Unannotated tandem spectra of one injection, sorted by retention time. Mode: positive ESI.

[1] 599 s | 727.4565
BIG PEAKS, > 30 %	727.459
MID-SIZE PEAKS, 5–30 %	423.162, 375.036, 463.239, 345.258, 622.039, 641.885, 186.138, 639.372
SMALL PEAKS, ≤ 5 %	276.119, 404.875, 238.868, 466.943, 602.006, 541.908, 667.190, 391.205, 436.842, 639.160, 642.351, 695.280, 362.425, 473.286, 700.290, 613.822, 350.876, 302.980, 632.206, 643.884, 365.124, 435.219, 493.872, 641.348, 311.257, 538.194, 587.537

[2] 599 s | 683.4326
BIG PEAKS, > 30 %	683.434
MID-SIZE PEAKS, 5–30 %	597.310, 325.208, 604.122, 259.158, 341.195, 617.352, 597.031, 345.192, 644.009
SMALL PEAKS, ≤ 5 %	571.241, 553.800, 598.325, 126.029, 385.237, 394.879, 364.280, 609.564, 353.128, 472.836, 435.217, 410.860, 600.332, 339.184, 346.250, 265.979, 384.811, 622.029, 263.153, 656.147, 323.162, 523.813, 383.306, 553.117, 306.984, 425.154

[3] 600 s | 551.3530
BIG PEAKS, > 30 %	551.355
MID-SIZE PEAKS, 5–30 %	132.986, 461.301, 177.052, 287.144, 232.829, 214.114, 323.198, 425.215, 506.553, 123.082, 163.008, 376.943, 439.825, 525.285, 200.091, 199.090, 262.917, 384.936, 361.169, 480.296, 156.135, 351.782, 441.312, 491.376, 339.855, 345.932, 204.088, 218.949, 382.796, 309.125, 416.145, 440.928, 512.267, 443.162, 488.821

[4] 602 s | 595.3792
BIG PEAKS, > 30 %	595.378
MID-SIZE PEAKS, 5–30 %	327.225, 291.208, 355.874, 497.936, 214.117
SMALL PEAKS, ≤ 5 %	534.889, 199.094, 227.128, 392.036, 444.324, 243.120, 509.269, 171.063, 243.940, 244.982, 353.026, 398.899, 127.036, 534.705, 552.560, 317.116, 263.201, 328.241, 331.171, 496.245, 593.466, 156.070, 314.125, 407.836, 183.106, 259.892, 233.112, 243.033, 393.200, 229.103

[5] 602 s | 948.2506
BIG PEAKS, > 30 %	327.228, 328.231
MID-SIZE PEAKS, 5–30 %	325.214
SMALL PEAKS, ≤ 5 %	329.233, 326.214, 323.202, 644.005, 366.266, 134.997, 528.185, 606.016, 710.735, 692.763, 869.844, 327.987, 328.086, 642.803, 645.005, 832.437, 462.152, 854.900, 746.978, 621.845, 331.211, 860.168, 816.863, 369.262, 855.854, 277.971, 340.953, 826.533, 670.844, 839.728, 330.237, 345.234, 492.957

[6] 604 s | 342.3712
BIG PEAKS, > 30 %	342.373
MID-SIZE PEAKS, 5–30 %	174.189, 169.013, 186.089, 230.245, 203.216, 229.154, 324.361, 201.891, 268.014, 277.898, 231.250, 265.275, 301.144, 333.232, 156.175, 340.229
SMALL PEAKS, ≤ 5 %	320.905, 339.209, 252.272, 283.272, 161.879, 136.028, 323.227, 340.355, 264.265, 159.113, 340.185, 324.954, 324.319, 312.065

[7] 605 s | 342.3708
BIG PEAKS, > 30 %	342.372
MID-SIZE PEAKS, 5–30 %	174.185, 212.240, 289.188, 313.935, 332.176, 159.083, 163.078, 264.272, 340.354, 142.078, 299.082, 327.189, 340.229, 131.083, 175.153, 226.254, 173.094, 281.176, 135.087
SMALL PEAKS, ≤ 5 %	135.115, 224.890, 228.233, 299.196, 325.169, 323.302, 164.082, 325.930, 184.074, 295.958, 310.310, 340.196, 231.259, 230.246, 235.097, 299.237

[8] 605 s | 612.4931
BIG PEAKS, > 30 %	327.229, 328.233
MID-SIZE PEAKS, 5–30 %	557.157, 308.261, 558.165, 563.826, 325.210, 331.273, 134.999, 500.320, 545.528, 456.063, 381.944, 409.836, 541.880, 359.084, 567.319, 309.263, 384.300, 451.260, 372.943, 304.118, 323.191, 215.027, 292.085, 327.185, 507.149, 163.109, 362.865, 414.779, 517.849, 579.093, 492.975, 342.196, 462.910, 329.235

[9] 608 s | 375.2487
BIG PEAKS, > 30 %	375.250
MID-SIZE PEAKS, 5–30 %	335.058, 243.157, 276.993, 295.192, 316.199, 341.931, 257.936, 218.923, 264.087, 216.931, 310.885, 285.157, 356.325, 123.077, 160.903, 283.966, 233.081, 309.217, 349.416, 294.905, 373.232, 337.420

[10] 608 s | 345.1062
BIG PEAKS, > 30 %	345.107
MID-SIZE PEAKS, 5–30 %	156.138
SMALL PEAKS, ≤ 5 %	343.223, 343.380, 291.137, 157.137, 322.655, 331.266, 163.077, 303.927, 335.151, 168.088, 314.926, 162.921, 254.001, 325.058, 232.987, 265.272, 100.076, 342.211, 334.166, 106.033, 311.176, 323.137, 326.962, 309.185, 170.946, 187.157, 319.961, 338.019, 343.353, 343.312, 274.116, 305.247, 307.825

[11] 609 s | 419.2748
BIG PEAKS, > 30 %	419.275
MID-SIZE PEAKS, 5–30 %	333.170, 373.970, 140.153, 371.280, 385.882, 397.938, 214.919, 155.062
SMALL PEAKS, ≤ 5 %	258.915, 367.066, 287.204, 350.891, 236.910, 415.967, 109.103, 284.838, 293.137, 145.003, 329.681, 306.096, 376.877, 171.060, 256.933, 261.161, 374.959, 347.188, 417.308, 361.176, 326.225, 289.133, 345.118, 360.224, 413.657, 399.456, 417.149

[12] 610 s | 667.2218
BIG PEAKS, > 30 %	345.106
MID-SIZE PEAKS, 5–30 %	346.109, 156.137, 347.101
SMALL PEAKS, ≤ 5 %	346.273, 348.103, 343.223, 345.239, 347.162, 363.120, 358.319, 527.605, 157.141, 100.074, 382.858, 622.744, 245.933, 607.924, 344.221, 347.261, 104.101, 499.189, 665.269, 580.861, 362.066, 601.396, 602.846, 260.895, 261.136, 341.262, 361.069, 627.551, 275.204

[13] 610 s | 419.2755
BIG PEAKS, > 30 %	419.276
SMALL PEAKS, ≤ 5 %	345.103, 149.021, 304.889, 184.077, 392.076, 293.132, 415.172, 416.377, 377.890, 159.111, 184.012, 141.952, 143.059, 313.197, 393.030, 287.846, 276.947, 333.167, 379.862, 155.062, 317.084, 372.931, 415.979, 264.925, 245.225, 363.962, 112.049, 361.157, 114.913, 389.134, 351.906, 413.904, 361.191, 394.191

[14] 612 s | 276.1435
BIG PEAKS, > 30 %	276.142, 172.116
MID-SIZE PEAKS, 5–30 %	194.941, 192.930, 234.884, 150.951, 105.064, 220.962, 116.053, 227.915, 148.123, 264.058, 195.916, 189.041, 106.900, 213.917, 205.065, 229.993, 272.162, 232.207, 197.977, 269.182, 230.953, 239.928, 150.065, 205.912, 214.922, 173.120, 204.086, 206.032, 220.861, 237.922, 212.939
SMALL PEAKS, ≤ 5 %	253.164, 178.998

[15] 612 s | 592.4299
BIG PEAKS, > 30 %	270.316, 271.319, 156.138
MID-SIZE PEAKS, 5–30 %	541.459, 590.586, 243.120, 262.927, 200.102, 303.223, 202.933, 364.987, 272.317, 288.910, 323.135, 428.929, 135.002, 409.917, 553.538, 324.254, 571.446, 143.057, 517.931, 387.142, 150.126, 363.142, 505.139, 347.160, 521.124, 455.192, 509.276, 570.813, 562.503, 230.116, 271.079, 452.398, 413.126

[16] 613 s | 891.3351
BIG PEAKS, > 30 %	622.028, 270.315
MID-SIZE PEAKS, 5–30 %	271.320, 623.028, 624.036
SMALL PEAKS, ≤ 5 %	311.889, 144.054, 273.105, 452.961, 388.271, 771.468, 558.008, 272.319, 359.216, 556.821, 711.234, 718.866, 807.856, 289.936, 738.349, 805.810, 349.070, 360.953, 779.343, 619.783, 632.837, 807.777, 825.933, 848.830, 611.644, 622.188, 887.821, 795.925, 844.152, 348.929, 360.900

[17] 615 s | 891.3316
BIG PEAKS, > 30 %	622.030, 270.313
MID-SIZE PEAKS, 5–30 %	623.027, 271.316, 540.004
SMALL PEAKS, ≤ 5 %	359.220, 403.151, 744.424, 361.165, 784.685, 845.899, 700.290, 801.713, 847.781, 270.965, 427.780, 477.987, 631.186, 680.981, 787.006, 363.153, 408.283, 622.327, 853.254, 618.431, 745.847, 317.878, 734.779, 835.921, 405.801, 621.890, 887.999, 428.777, 640.162, 764.656, 558.010

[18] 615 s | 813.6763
BIG PEAKS, > 30 %	184.072, 813.679
MID-SIZE PEAKS, 5–30 %	644.000, 98.984, 633.177, 408.291, 691.768, 117.057, 432.175, 754.842, 368.280, 523.307, 509.294, 327.229, 411.934, 434.259, 495.306, 411.207, 787.950, 245.013, 406.916, 582.258, 707.455, 715.364, 745.902, 184.996, 627.581, 811.974, 216.916, 574.924, 598.982, 654.278, 448.925, 811.668, 688.730, 412.819

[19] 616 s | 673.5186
BIG PEAKS, > 30 %	144.079
MID-SIZE PEAKS, 5–30 %	270.314, 404.199, 116.058, 463.038, 671.494, 592.817, 125.095, 394.238, 107.964, 375.245, 393.310, 150.976, 531.245, 611.123, 299.096, 576.180, 146.084, 295.082, 336.163, 613.561, 367.280, 505.900, 565.226, 378.876, 143.073, 598.320, 436.980, 464.204, 666.748, 368.865, 292.936, 533.472, 489.156, 614.384, 591.771

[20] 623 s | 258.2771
BIG PEAKS, > 30 %	258.277, 233.112, 170.959, 101.950, 156.937, 131.079, 137.026, 200.945, 213.079, 217.118, 138.999, 201.131, 187.171, 153.032, 198.907, 210.088, 143.114, 144.965, 177.163, 256.070

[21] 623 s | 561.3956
BIG PEAKS, > 30 %	561.397
MID-SIZE PEAKS, 5–30 %	559.416, 499.052, 354.925, 134.999, 263.124, 288.917, 329.002, 473.187, 167.024, 338.898, 459.128, 177.129, 324.853, 481.156, 497.190, 380.153, 495.160, 540.811, 520.870, 305.908, 450.237, 537.179, 394.986, 427.998, 507.324
SMALL PEAKS, ≤ 5 %	408.866, 237.858, 559.501, 346.106

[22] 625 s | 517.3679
BIG PEAKS, > 30 %	517.367
MID-SIZE PEAKS, 5–30 %	415.176, 373.189, 451.924, 333.705, 402.852, 252.035, 205.076, 370.954, 453.677, 412.096, 262.924, 488.786, 260.917, 341.240, 477.126, 353.274, 474.816, 497.071, 214.986, 325.219, 339.914, 437.188, 271.194, 345.314, 474.188, 313.149, 453.864, 328.198, 441.304

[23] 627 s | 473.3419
BIG PEAKS, > 30 %	473.342
MID-SIZE PEAKS, 5–30 %	107.085, 235.192, 245.079, 442.200, 163.104, 188.155, 251.075, 442.053, 238.912, 306.022, 206.103, 397.259, 465.929, 264.274, 361.210, 383.224, 432.796, 202.052, 299.096, 388.832, 406.174, 410.175, 373.850, 431.245, 266.999, 447.990, 425.877, 467.451, 429.268, 444.316, 391.916, 327.221, 471.284, 308.010, 191.996

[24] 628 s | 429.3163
BIG PEAKS, > 30 %	429.318
MID-SIZE PEAKS, 5–30 %	407.210, 389.193, 142.075, 262.875, 369.243, 124.008, 397.211, 403.907, 413.118, 427.192, 169.003, 371.913, 337.822, 367.925, 427.122, 295.192, 388.039, 226.948, 361.203, 408.210, 187.978, 426.896, 264.261, 311.296, 349.063, 409.176, 283.148, 380.215, 240.881, 363.153, 392.896, 256.962, 341.188, 368.016, 387.839

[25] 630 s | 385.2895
BIG PEAKS, > 30 %	385.289
MID-SIZE PEAKS, 5–30 %	327.232, 116.054, 328.234, 348.291, 344.022, 343.021, 292.997, 247.070, 207.019, 376.178, 343.206, 240.137, 344.227, 172.118, 283.158, 286.035, 328.183, 328.280, 361.948, 270.136, 275.333, 185.083, 304.899, 289.089, 301.206, 250.958, 304.962, 350.302, 360.246, 370.330, 344.050, 343.961, 298.931, 300.923, 339.213

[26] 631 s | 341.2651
BIG PEAKS, > 30 %	341.266
MID-SIZE PEAKS, 5–30 %	316.875, 172.108, 216.149, 225.963, 255.204, 189.164, 163.080, 184.953, 248.954, 299.192, 109.098, 309.038, 208.108, 302.146, 295.972, 151.897, 190.961, 339.237, 200.931, 121.098, 275.121, 263.075, 339.191, 207.102, 240.273, 339.154

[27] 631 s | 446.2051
BIG PEAKS, > 30 %	446.208, 414.177
MID-SIZE PEAKS, 5–30 %	326.149, 357.150, 344.141, 426.823, 329.147, 356.129, 344.168, 403.187, 313.120, 330.160, 327.155, 366.121, 440.222, 252.123, 341.142, 201.098, 214.099, 342.157, 285.107, 291.140, 280.892, 289.138, 270.886, 404.177, 175.087, 426.329, 144.082, 198.080, 415.143, 288.988, 311.123, 300.164, 374.177, 405.192

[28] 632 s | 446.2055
BIG PEAKS, > 30 %	446.209
MID-SIZE PEAKS, 5–30 %	414.174, 327.144, 426.321, 418.208, 344.175, 330.153, 357.144, 343.130, 431.182, 343.169, 98.115, 300.326, 209.113, 109.065, 326.149, 332.259, 226.954, 192.062, 427.323, 183.093, 206.089, 328.174, 213.104, 264.129, 354.126, 311.141, 314.134, 113.018, 302.150, 177.033, 402.177, 407.909, 251.121, 356.122, 136.070

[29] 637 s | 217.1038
BIG PEAKS, > 30 %	217.105
MID-SIZE PEAKS, 5–30 %	167.980, 163.122, 128.952, 129.978, 144.001, 141.050, 187.021, 129.023, 170.156

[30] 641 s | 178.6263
BIG PEAKS, > 30 %	170.055, 166.074, 100.007, 166.117, 172.122, 101.950, 139.112, 140.951, 166.051, 155.003, 170.117, 168.075, 128.948, 118.012, 97.992, 136.946, 102.000, 169.886

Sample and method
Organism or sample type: Streptococcus sp. C150
MS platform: maXis
Run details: material: biofilm extract
Dataset: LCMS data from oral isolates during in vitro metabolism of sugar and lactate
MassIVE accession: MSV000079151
